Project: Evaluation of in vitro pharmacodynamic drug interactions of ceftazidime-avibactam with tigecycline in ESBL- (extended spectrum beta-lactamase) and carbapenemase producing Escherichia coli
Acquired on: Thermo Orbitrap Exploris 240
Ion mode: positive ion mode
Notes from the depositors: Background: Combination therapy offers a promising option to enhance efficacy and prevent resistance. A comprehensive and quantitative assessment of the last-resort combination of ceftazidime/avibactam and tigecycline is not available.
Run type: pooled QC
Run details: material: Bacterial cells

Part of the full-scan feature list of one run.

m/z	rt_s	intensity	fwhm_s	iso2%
182.0811	353	1.3e6	9	-
169.1334	353	1.2e6	10	-
141.0657	354	2.3e6	8	-
429.2705	354	1.9e6	12	-
603.3704	354	8.9e5	7	-
403.2547	354	6.7e5	10	-
133.0316	355	4.5e6	4	-
374.2283	355	4.3e6	7	-
500.3075	355	2.7e6	7	-
104.0527	355	2.2e6	4	-
288.1915	355	1.5e6	7	-
447.2235	355	1.1e6	9	-
500.2235	355	8.1e5	6	-
308.1577	355	6.2e5	6	-
566.3179	356	1.6e6	6	-
502.3232	356	1.5e6	7	-
611.3755	356	1.1e6	12	-
352.1865	356	8.1e5	7	-
136.0755	356	7.1e5	5	-
512.2713	356	6.4e5	7	-
497.2602	356	6.0e5	6	-
495.2809	357	2.8e6	6	-
302.1496	357	1.5e6	6	-
574.3439	357	1.4e6	11	-
273.1556	357	8.0e5	17	-
488.3075	358	4.2e6	6	-
274.1760	358	2.8e6	7	-
397.2443	358	2.1e6	13	-
617.3858	358	8.2e5	8	-
559.3443	358	8.1e5	6	-
427.2549	358	5.6e5	10	-
554.3175	358	5.5e5	5	-
312.1317	358	5.5e5	6	-
76.0756	359	2.4e6	8	-
630.3160	359	1.1e6	6	-
144.1018	359	7.5e5	8	-
213.1598	359	5.7e5	9	-
217.0970	359	5.4e5	8	-
131.1177	360	3.1e6	8	-
72.0806	360	1.6e6	9	-
61.0105	360	1.0e6	4	-
157.0970	360	8.1e5	15	-
623.3425	360	6.5e5	5	-
114.0912	360	5.8e5	9	-
357.2129	361	4.3e6	8	-
247.1018	361	1.9e6	6	-
681.3840	361	1.1e6	5	-
603.3161	361	8.5e5	6	-
247.0988	361	6.9e5	7	-
350.1884	361	5.6e5	4	-
461.2425	361	5.6e5	8	-
72.0794	361	5.5e5	13	-
706.3790	361	5.3e5	6	-
471.2809	362	4.8e6	21	-
578.3211	362	2.9e6	6	-
471.2921	362	1.8e6	6	-
248.1105	362	1.3e6	6	-
248.1075	362	1.1e6	7	-
344.1449	362	7.9e5	6	-
390.1272	362	5.3e5	8	-
201.1232	363	6.1e6	9	-
699.3404	363	6.1e6	6	9
173.1283	363	4.5e6	8	-
643.3474	363	1.0e6	7	-
61.7781	363	5.9e5	8	-
66.2535	363	5.4e5	6	-
493.2144	363	5.3e5	5	-
511.2869	364	2.7e6	10	-
721.3225	364	2.0e6	7	-
150.0536	364	1.7e6	3	-
543.3128	364	1.5e6	9	-
358.1606	364	1.4e6	9	-
355.1609	364	8.3e5	8	-
737.2962	364	7.9e5	6	-
376.1535	364	6.9e5	9	-
150.0823	364	6.7e5	11	-
372.1560	365	4.7e6	9	-
655.3143	365	2.8e6	6	-
152.0624	365	1.0e6	13	-
628.3002	365	9.2e5	6	-
693.2703	365	6.6e5	6	-
606.3160	365	6.2e5	7	-
709.3790	365	5.3e5	7	-
520.2794	365	4.9e6	10	-
532.2794	365	2.3e6	7	-
150.0619	365	1.8e6	12	-
575.3215	365	1.5e6	7	-
677.2961	365	1.5e6	5	-
138.0548	365	1.3e6	11	-
129.1021	365	8.9e5	13	-
109.0632	365	6.0e5	12	-
344.1038	366	4.0e6	6	9
378.2021	366	3.1e6	9	-
328.1299	366	1.9e6	6	-
657.3247	366	1.4e6	7	-
472.2845	366	1.3e6	23	-
286.1634	366	1.3e6	7	-
531.2953	366	1.1e6	6	-
316.1976	366	1.0e6	7	-
519.2553	366	8.9e5	10	-
